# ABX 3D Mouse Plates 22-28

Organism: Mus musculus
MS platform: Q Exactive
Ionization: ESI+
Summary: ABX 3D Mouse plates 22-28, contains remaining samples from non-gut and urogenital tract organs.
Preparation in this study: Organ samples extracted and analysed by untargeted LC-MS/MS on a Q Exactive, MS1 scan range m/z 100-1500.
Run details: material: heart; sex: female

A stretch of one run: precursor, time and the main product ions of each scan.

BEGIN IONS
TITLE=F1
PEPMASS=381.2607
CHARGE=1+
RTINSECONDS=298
381.2622 100
184.0737 45
104.1069 10
91.0279 6
50.0038 6
END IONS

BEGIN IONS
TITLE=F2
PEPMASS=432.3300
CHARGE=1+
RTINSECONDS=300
351.2536 100
184.0735 90
93.0696 71
98.1240 52
118.9306 48
219.2226 48
END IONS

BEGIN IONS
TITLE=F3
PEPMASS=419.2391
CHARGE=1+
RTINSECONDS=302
419.2424 100
184.0721 9
81.0700 8
271.1161 7
107.0492 7
293.1351 6
END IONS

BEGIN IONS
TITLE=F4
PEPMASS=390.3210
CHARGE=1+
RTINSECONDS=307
129.0548 100
67.0546 51
107.0856 50
93.0699 36
109.0647 35
105.0699 34
95.0857 32
135.0801 32
79.0545 31
260.9045 30
END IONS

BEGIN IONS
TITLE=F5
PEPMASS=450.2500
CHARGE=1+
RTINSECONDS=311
450.2547 100
269.1004 9
184.0730 9
284.1444 7
67.0191 6
END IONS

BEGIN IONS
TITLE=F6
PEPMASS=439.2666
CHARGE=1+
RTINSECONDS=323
439.2689 100
184.0737 13
334.8875 8
81.0699 7
67.0545 6
116.9861 6
END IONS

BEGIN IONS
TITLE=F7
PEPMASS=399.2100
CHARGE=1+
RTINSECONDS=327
399.2153 100
81.0701 10
133.1013 8
119.0853 7
307.2054 7
100.1121 7
147.0808 6
184.0727 6
261.1096 6
67.0546 6
END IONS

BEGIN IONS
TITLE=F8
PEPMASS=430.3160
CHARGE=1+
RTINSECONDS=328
293.2108 100
184.0735 91
367.2484 38
265.1079 27
231.8948 26
184.0891 23
137.0814 23
END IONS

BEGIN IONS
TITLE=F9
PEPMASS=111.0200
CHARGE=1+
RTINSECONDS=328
88.0043 100
97.0096 32
89.0020 23
87.0041 14
98.0072 7
70.9421 6
70.9581 6
78.9990 4
77.9989 4
88.9524 2
END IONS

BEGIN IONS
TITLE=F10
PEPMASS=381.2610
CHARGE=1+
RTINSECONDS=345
381.2610 100
184.0733 1
END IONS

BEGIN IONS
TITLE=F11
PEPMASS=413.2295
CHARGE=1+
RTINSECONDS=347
413.2299 100
184.0734 14
319.0090 3
276.8563 3
107.0420 3
87.0328 3
END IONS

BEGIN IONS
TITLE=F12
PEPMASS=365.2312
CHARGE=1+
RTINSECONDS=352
365.2300 100
111.0441 27
99.0805 19
71.0858 18
235.1323 18
189.1271 14
201.0917 10
105.0701 9
143.0705 9
55.0548 9
END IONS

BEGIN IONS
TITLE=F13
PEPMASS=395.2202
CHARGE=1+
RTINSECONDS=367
331.1768 100
173.0106 84
313.1665 65
189.0059 63
174.9900 61
116.9720 57
158.9951 56
349.1895 53
184.0739 52
177.0059 44
END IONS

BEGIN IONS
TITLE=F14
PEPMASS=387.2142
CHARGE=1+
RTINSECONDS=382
387.2115 100
184.0745 5
86.0966 4
205.9530 3
79.0544 3
130.0510 3
311.8411 2
111.0255 2
66.0474 2
57.0706 2
END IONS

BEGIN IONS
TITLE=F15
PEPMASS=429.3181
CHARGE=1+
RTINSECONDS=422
429.3192 100
184.0731 17
311.2948 14
86.0964 3
98.9444 2
361.4464 2
202.0292 2
136.9117 2
93.9905 2
END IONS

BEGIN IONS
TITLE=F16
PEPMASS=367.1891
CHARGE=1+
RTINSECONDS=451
303.1469 100
173.0110 60
321.1569 56
174.9898 52
189.0060 47
116.9722 38
158.9952 36
177.0061 35
285.1366 17
170.9951 15
END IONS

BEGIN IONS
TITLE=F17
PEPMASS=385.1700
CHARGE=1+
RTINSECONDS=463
385.1667 100
189.0057 98
170.9947 42
174.9901 38
140.9845 33
185.0112 32
131.0003 24
211.0272 24
197.0108 24
190.9993 21
END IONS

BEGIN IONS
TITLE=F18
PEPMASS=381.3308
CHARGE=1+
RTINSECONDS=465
381.3305 100
145.0433 15
129.0477 8
363.3189 5
365.2977 4
234.7987 4
86.0372 3
182.0549 3
149.1113 3
END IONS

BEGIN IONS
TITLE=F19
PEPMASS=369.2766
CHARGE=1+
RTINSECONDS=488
369.2762 100
207.0624 4
90.9766 4
77.0584 4
177.0620 4
63.0532 3
END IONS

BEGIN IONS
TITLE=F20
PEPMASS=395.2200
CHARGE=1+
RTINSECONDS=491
331.1778 100
189.0057 63
313.1669 60
174.9901 60
173.0108 57
349.1887 43
158.9951 33
177.0057 31
116.9720 30
185.0109 22
END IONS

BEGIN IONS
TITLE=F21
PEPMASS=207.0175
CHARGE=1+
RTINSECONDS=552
115.9641 100
133.9746 23
184.0017 11
165.9911 8
165.1139 5
156.9911 5
116.9721 4
148.0874 2
END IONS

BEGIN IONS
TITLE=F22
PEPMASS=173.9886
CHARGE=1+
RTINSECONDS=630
132.0810 100
100.1121 63
53.9075 35
END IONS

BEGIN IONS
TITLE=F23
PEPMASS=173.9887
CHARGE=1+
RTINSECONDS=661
132.0807 100
60.0370 42
137.9050 41
59.0499 39
111.0602 39
118.0642 37
END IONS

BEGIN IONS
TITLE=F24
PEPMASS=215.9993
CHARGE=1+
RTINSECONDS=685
87.9771 100
173.9887 33
END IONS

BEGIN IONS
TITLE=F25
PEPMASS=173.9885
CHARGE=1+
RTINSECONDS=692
132.0810 100
96.0237 27
122.1368 26
90.0641 26
168.9491 24
95.0092 22
97.1349 22
66.9084 22
END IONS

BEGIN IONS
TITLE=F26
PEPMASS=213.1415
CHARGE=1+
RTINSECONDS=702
213.1421 100
145.0428 33
129.0480 11
197.1095 10
195.1316 8
63.0394 4
END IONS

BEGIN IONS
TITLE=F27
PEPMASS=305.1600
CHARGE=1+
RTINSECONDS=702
305.1559 100
87.9770 80
152.9649 11
283.1245 5
84.9523 5
END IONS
